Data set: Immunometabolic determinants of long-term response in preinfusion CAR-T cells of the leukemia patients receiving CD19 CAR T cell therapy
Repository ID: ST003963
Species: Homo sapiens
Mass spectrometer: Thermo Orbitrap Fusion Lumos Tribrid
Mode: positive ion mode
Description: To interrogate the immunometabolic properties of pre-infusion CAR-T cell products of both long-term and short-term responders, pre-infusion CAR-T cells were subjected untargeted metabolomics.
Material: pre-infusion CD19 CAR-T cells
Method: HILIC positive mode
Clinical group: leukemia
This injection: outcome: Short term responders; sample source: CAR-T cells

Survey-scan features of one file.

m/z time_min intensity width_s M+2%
126.103 1.84 5.3e5 3 -
125.071 1.84 3.8e5 30 -
145.097 1.84 3.6e5 4 -
179.093 1.84 3.0e5 4 -
103.087 1.84 2.7e5 10 -
153.113 1.84 2.6e5 4 -
119.081 1.84 2.6e5 6 -
184.108 1.84 1.7e5 8 -
156.077 1.84 9.3e4 12 -
140.082 1.85 8.5e5 3 -
163.098 1.85 8.4e5 3 -
122.071 1.85 7.6e5 3 -
112.087 1.85 6.0e5 3 -
151.098 1.85 4.6e5 3 -
165.113 1.85 3.5e5 4 -
149.082 1.85 3.5e5 4 -
101.034 1.85 3.1e5 3 -
137.082 1.85 3.1e5 7 -
138.103 1.85 3.0e5 4 -
167.093 1.85 2.3e5 6 -
84.056 1.85 2.1e5 6 -
107.060 1.85 1.8e5 4 -
181.109 1.85 1.4e5 8 -
120.056 1.85 1.1e5 4 -
125.082 1.85 1.1e5 7 -
612.183 1.85 9.1e4 15 -
108.056 1.85 9.0e4 6 -
216.159 1.85 8.2e4 9 -
148.087 1.86 1.8e5 6 -
155.974 1.86 1.0e5 23 -
213.113 1.86 9.8e4 17 -
152.082 1.87 1.3e5 7 -
193.006 1.87 1.1e5 62 -
272.186 1.87 9.0e4 52 -
208.021 1.88 1.4e5 32 -
194.005 1.88 1.3e5 53 -
180.982 1.88 1.2e5 26 -
202.089 1.88 1.1e5 12 -
133.101 1.88 8.9e4 41 -
270.279 1.88 8.6e4 12 -
123.080 1.89 9.0e5 6 -
344.228 1.89 1.6e5 8 -
124.089 1.89 1.5e5 5 -
121.084 1.89 1.0e5 35 -
115.095 1.89 8.6e4 30 -
169.002 1.90 1.4e5 34 -
225.112 1.90 9.0e4 16 -
235.133 1.90 8.4e4 8 -
113.107 1.92 8.3e5 3 -
295.190 1.92 9.6e4 3 -
93.070 1.92 8.6e4 20 -
167.986 1.93 3.2e5 68 -
256.264 1.93 1.5e5 92 -
165.091 1.93 1.4e5 82 -
223.119 1.93 1.3e5 8 -
361.961 1.93 1.0e5 47 -
288.181 1.93 9.5e4 6 -
190.144 1.93 8.7e4 12 -
106.065 1.93 8.3e4 20 -
96.056 1.93 2.7e5 17 -
211.133 1.93 1.3e5 78 -
211.011 1.93 1.1e5 23 -
177.127 1.93 9.8e4 49 -
294.206 1.93 9.5e4 46 -
310.132 1.93 9.0e4 5 -
242.212 1.93 9.0e4 7 -
255.159 1.93 8.8e4 13 -
163.112 1.93 8.6e4 4 -
144.982 1.94 9.0e5 151 -
196.126 1.94 1.2e5 80 -
172.097 1.94 9.7e4 38 -
207.159 1.94 8.7e4 14 -
129.102 1.95 6.5e5 113 -
139.123 1.95 5.4e5 12 -
402.988 1.95 1.2e5 31 -
196.995 1.95 1.1e5 40 -
195.102 1.95 1.1e5 66 -
165.102 1.95 9.7e4 26 -
158.096 1.95 9.7e4 6 -
134.081 1.95 8.1e4 8 -
115.087 1.96 8.6e5 9 -
156.138 1.96 2.1e5 36 -
137.096 1.96 2.0e5 151 -
125.096 1.96 1.1e5 91 -
325.201 1.96 1.1e5 12 -
388.254 1.96 1.1e5 4 -
338.146 1.96 1.0e5 8 -
167.998 1.96 1.0e5 7 -
185.997 1.96 9.1e4 8 -
113.107 1.97 8.2e5 4 -
126.136 1.97 8.4e4 14 -
190.109 1.98 2.4e5 7 -
214.983 1.98 1.7e5 19 -
214.108 1.98 1.0e5 8 -
187.225 1.98 9.4e4 16 -
701.559 1.98 9.1e4 18 -
256.130 1.98 9.1e4 4 -
220.119 1.98 9.0e4 4 -
174.149 1.99 7.8e5 19 -
210.009 1.99 2.8e5 120 -
208.154 1.99 1.3e5 33 -
300.290 1.99 1.1e5 46 -
239.128 1.99 1.0e5 35 -
184.170 1.99 8.3e4 12 -
163.098 2.00 6.6e5 7 -
161.082 2.00 3.0e5 9 -
179.093 2.00 2.5e5 6 -
135.066 2.00 1.0e5 8 -
223.926 2.00 1.0e5 31 -
294.100 2.00 8.5e4 4 -
113.060 2.01 1.4e5 102 -
100.063 2.02 9.6e4 5 -
295.191 2.03 1.0e5 37 -
206.140 2.03 8.4e4 4 -
230.139 2.03 8.3e4 18 -
114.091 2.04 8.5e5 8 -
112.087 2.04 4.6e5 7 -
217.120 2.04 1.5e5 5 -
146.980 2.05 4.4e5 129 -
120.056 2.05 1.9e5 2 -
121.076 2.05 1.3e5 3 -
156.991 2.05 1.0e5 38 -
175.152 2.05 8.5e4 12 -
123.080 2.06 7.7e5 9 -
236.165 2.08 9.8e4 37 -
114.055 2.08 9.7e4 6 -
183.088 2.08 8.9e4 5 -
300.181 2.08 8.3e4 10 -
122.071 2.09 8.0e5 3 -
140.082 2.09 7.9e5 14 -
136.087 2.09 4.3e5 3 -
151.098 2.09 3.8e5 3 -
165.113 2.09 2.7e5 3 -
243.135 2.09 2.4e5 41 -
316.176 2.10 9.8e4 72 -
482.405 2.11 1.1e5 31 -
111.080 2.12 2.0e5 74 -
325.201 2.12 8.8e4 6 -
115.087 2.13 9.0e5 5 -
208.999 2.13 1.9e5 85 -
209.154 2.13 1.0e5 114 -
185.997 2.13 8.8e4 11 -
348.202 2.13 8.4e4 39 -
200.093 2.14 1.3e5 6 -
100.063 2.14 1.1e5 3 -
329.005 2.14 9.8e4 12 -
327.008 2.14 9.0e4 11 -
113.107 2.14 8.2e5 13 -
360.363 2.14 4.2e5 13 -
114.091 2.15 9.2e5 5 -
184.170 2.15 9.8e4 4 -
261.160 2.15 9.4e4 16 -
165.102 2.15 8.5e4 10 -
126.103 2.16 5.5e5 3 -
149.082 2.16 4.6e5 5 -
86.084 2.16 3.3e5 5 -
76.039 2.16 3.1e5 8 -
153.113 2.16 2.8e5 4 -
178.109 2.16 2.5e5 5 -
128.118 2.16 1.9e5 15 -
150.103 2.16 1.7e5 10 -
188.093 2.16 1.6e5 10 -
175.098 2.16 1.5e5 4 -
178.285 2.16 1.5e5 7 -
100.051 2.16 1.4e5 24 -
142.098 2.16 1.4e5 23 -
216.124 2.16 1.3e5 23 -
182.092 2.16 1.2e5 7 -
167.081 2.16 1.2e5 41 -
84.044 2.16 1.1e5 32 -
142.061 2.16 1.1e5 21 -
223.119 2.16 1.0e5 5 -
256.130 2.16 9.3e4 8 -
340.259 2.16 8.6e4 11 -
341.182 2.16 8.2e4 5 -
198.112 2.17 1.0e5 73 -
102.055 2.18 9.5e4 3 -
159.970 2.18 9.3e4 5 -
142.086 2.18 8.7e4 7 -
297.145 2.18 8.3e4 16 -
173.092 2.19 9.9e4 27 -
265.144 2.19 8.6e4 42 -
98.984 2.20 8.8e4 9 -
122.101 2.21 1.4e5 5 -
163.098 2.22 6.0e5 3 -
136.087 2.22 3.0e5 4 -
75.093 2.22 1.4e5 7 -
134.071 2.22 1.3e5 4 -
241.119 2.22 1.2e5 5 -
139.095 2.22 1.0e5 94 -
214.988 2.22 9.2e4 33 -
181.086 2.22 8.3e4 22 -
135.117 2.22 8.2e4 23 -
269.175 2.22 8.1e4 6 -
332.331 2.23 5.8e5 13 -
112.087 2.23 4.7e5 4 -
126.103 2.23 3.9e5 4 -
97.065 2.23 3.8e5 33 -
228.232 2.23 3.7e5 144 -
212.164 2.23 3.2e5 90 -
269.100 2.23 2.4e5 96 -
230.004 2.23 2.1e5 26 -
229.120 2.23 1.8e5 3 -
195.138 2.23 1.7e5 67 -
162.102 2.23 1.1e5 5 -
214.108 2.23 1.1e5 8 -
254.175 2.23 1.0e5 95 -
242.175 2.23 1.0e5 38 -
168.138 2.23 9.8e4 79 -
189.114 2.23 9.4e4 3 -
152.057 2.23 9.2e4 58 -
180.982 2.23 8.4e4 20 -
320.207 2.23 8.2e4 34 -
207.149 2.23 8.1e4 8 -
115.087 2.24 9.2e5 5 -
400.342 2.24 1.2e5 69 -
244.155 2.24 1.1e5 109 -
155.974 2.24 1.1e5 8 -
227.128 2.24 1.0e5 105 -
787.603 2.24 1.0e5 10 -
169.986 2.24 9.7e4 21 -
242.212 2.24 9.6e4 13 -
785.588 2.24 9.5e4 3 -
202.054 2.24 9.1e4 6 -
114.074 2.24 8.4e4 4 -
123.080 2.25 8.8e5 21 -
304.300 2.25 8.8e5 13 -
147.055 2.25 1.3e5 55 -
438.990 2.25 1.2e5 51 -
311.186 2.25 9.1e4 52 -
721.506 2.25 8.9e4 15 -
127.050 2.25 8.8e4 17 -
225.112 2.25 8.6e4 14 -
158.092 2.25 8.6e4 3 -
163.123 2.25 8.4e4 31 -
269.138 2.25 8.2e4 4 -
212.128 2.27 1.9e5 91 -
220.133 2.27 1.2e5 67 -
278.175 2.27 9.1e4 68 -
270.316 2.27 8.9e4 8 -
197.117 2.27 8.7e4 26 -
115.095 2.27 8.1e4 13 -
74.099 2.28 3.5e5 9 -
207.138 2.28 1.0e5 14 -
106.065 2.28 9.3e4 5 -
612.182 2.28 8.5e4 10 -
124.052 2.29 5.2e5 38 -
191.154 2.30 1.1e5 59 -
263.095 2.31 9.1e4 26 -
288.181 2.31 8.5e4 7 -
230.175 2.31 1.9e5 69 -
151.087 2.31 1.7e5 53 -
101.060 2.31 1.3e5 118 -
156.102 2.31 1.1e5 43 -
155.070 2.31 8.6e4 14 -
373.963 2.31 8.5e4 16 -
161.096 2.31 8.3e4 32 -
114.091 2.32 9.3e5 13 -
196.144 2.32 2.4e5 64 -
435.179 2.32 1.4e5 21 -
330.264 2.32 8.9e4 8 -
269.138 2.32 8.7e4 26 -
238.144 2.33 1.2e5 46 -
438.379 2.33 9.7e4 57 -
163.098 2.34 4.7e5 2 -
302.196 2.34 8.2e4 14 -
110.071 2.35 8.6e5 8 -
100.039 2.35 1.1e5 8 -
168.113 2.35 1.0e5 70 -
127.075 2.35 8.9e4 17 -
251.128 2.35 8.9e4 16 -
162.128 2.35 8.7e4 8 -
113.107 2.36 8.2e5 10 -
119.068 2.36 1.1e5 57 -
365.145 2.36 9.5e4 11 -
242.284 2.37 2.0e5 19 -
81.070 2.37 1.5e5 109 -
119.086 2.37 1.2e5 61 -
118.123 2.37 1.1e5 5 -
197.001 2.38 9.6e4 5 -
155.974 2.38 9.2e4 17 -
190.144 2.38 8.9e4 5 -
386.124 2.38 8.7e4 29 -
153.139 2.38 8.6e4 6 -
179.118 2.39 2.2e5 107 -
324.202 2.39 1.0e5 8 -
96.068 2.40 1.8e5 5 -
339.184 2.40 1.5e5 17 -
79.042 2.40 1.0e5 14 -
114.055 2.40 8.7e4 26 -
355.952 2.40 8.3e4 17 -
255.159 2.40 8.2e4 11 -
138.091 2.41 8.6e5 14 -
298.097 2.41 2.8e5 15 -
130.086 2.41 2.2e5 30 -
137.079 2.41 1.9e5 18 -
180.138 2.41 1.2e5 106 -
272.149 2.41 9.8e4 34 -
158.096 2.41 8.4e4 29 -
186.149 2.42 9.4e4 33 -
368.352 2.43 1.9e5 12 -
207.159 2.43 1.1e5 18 -
239.128 2.43 1.0e5 28 -
237.149 2.43 1.0e5 78 -
218.092 2.43 9.1e4 9 -
140.082 2.44 9.2e5 2 -
122.071 2.44 7.6e5 5 -
117.066 2.44 2.2e5 92 -
154.098 2.44 1.4e5 57 -
470.259 2.44 1.3e5 16 -
203.103 2.44 1.0e5 6 -
228.123 2.44 9.5e4 20 -
338.146 2.44 9.3e4 15 -
143.118 2.44 8.9e4 9 -
300.181 2.44 8.8e4 13 -
261.160 2.44 8.4e4 8 -
352.142 2.44 8.4e4 10 -
163.098 2.44 7.3e5 4 -
149.082 2.44 4.2e5 4 -
190.109 2.44 2.7e5 4 -
161.082 2.44 2.7e5 10 -
181.109 2.44 1.3e5 8 -
134.071 2.44 1.2e5 16 -
182.093 2.44 1.1e5 9 -
135.066 2.44 1.0e5 45 -
152.082 2.44 9.9e4 8 -
200.093 2.44 9.6e4 9 -
207.138 2.44 8.2e4 6 -
123.080 2.46 7.0e5 8 -
342.337 2.46 1.1e5 18 -
253.143 2.46 9.5e4 78 -
372.243 2.47 9.0e5 19 -
223.133 2.47 1.0e5 44 -
288.290 2.49 1.3e5 20 -
113.107 2.50 7.1e5 4 -
214.108 2.50 1.1e5 16 -
208.154 2.50 9.3e4 11 -
167.998 2.50 8.3e4 19 -
114.091 2.51 8.9e5 6 -
170.081 2.51 3.1e5 37 -
270.170 2.52 8.4e4 8 -
86.084 2.53 3.0e5 8 -
119.081 2.53 2.3e5 18 -
175.098 2.53 1.7e5 17 -
189.113 2.53 1.4e5 9 -
165.077 2.53 1.1e5 6 -
103.050 2.53 1.1e5 11 -
373.247 2.54 2.7e5 16 -
220.119 2.54 1.1e5 4 -
165.102 2.54 1.0e5 30 -
311.185 2.54 8.8e4 14 -
106.065 2.54 8.6e4 4 -
329.005 2.54 8.5e4 11 -
186.231 2.54 8.4e4 6 -
193.006 2.55 8.4e4 16 -
294.206 2.55 8.1e4 116 -
202.108 2.55 5.6e5 5 -
97.065 2.55 3.5e5 59 -
122.101 2.55 1.6e5 14 -
96.068 2.55 1.4e5 5 -
100.063 2.55 1.1e5 5 -
223.083 2.55 1.0e5 21 -
169.170 2.55 9.9e4 58 -
156.077 2.55 8.7e4 8 -
140.082 2.56 7.6e5 4 -
122.071 2.56 6.2e5 6 -
136.087 2.56 3.8e5 8 -
74.098 2.56 3.1e5 9 -
179.093 2.56 2.8e5 13 -
241.119 2.56 1.1e5 19 -
137.059 2.56 8.4e4 3 -
151.098 2.57 5.4e5 4 -
126.103 2.57 4.6e5 7 -
165.113 2.57 3.4e5 4 -
153.113 2.57 2.7e5 12 -
192.124 2.57 2.2e5 2 -
217.120 2.57 1.5e5 18 -
182.092 2.57 1.4e5 23 -
139.098 2.57 1.1e5 9 -
206.140 2.57 1.0e5 7 -
225.112 2.57 9.9e4 27 -
199.181 2.58 9.8e4 66 -
102.055 2.58 8.7e4 25 -
213.112 2.58 8.4e4 15 -
360.237 2.60 8.5e4 11 -
123.080 2.61 6.4e5 5 -
117.102 2.61 2.1e5 114 -
111.080 2.61 2.0e5 91 -
283.175 2.61 1.2e5 99 -
340.285 2.61 1.0e5 44 -
236.165 2.61 9.8e4 29 -
325.201 2.61 9.3e4 35 -
204.223 2.62 1.2e5 7 -
309.327 2.63 9.2e4 13 -
134.096 2.63 8.3e4 15 -
172.108 2.64 2.0e5 36 -
188.093 2.64 1.4e5 21 -
229.120 2.64 1.3e5 11 -
140.107 2.64 1.1e5 79 -
121.076 2.64 9.1e4 9 -
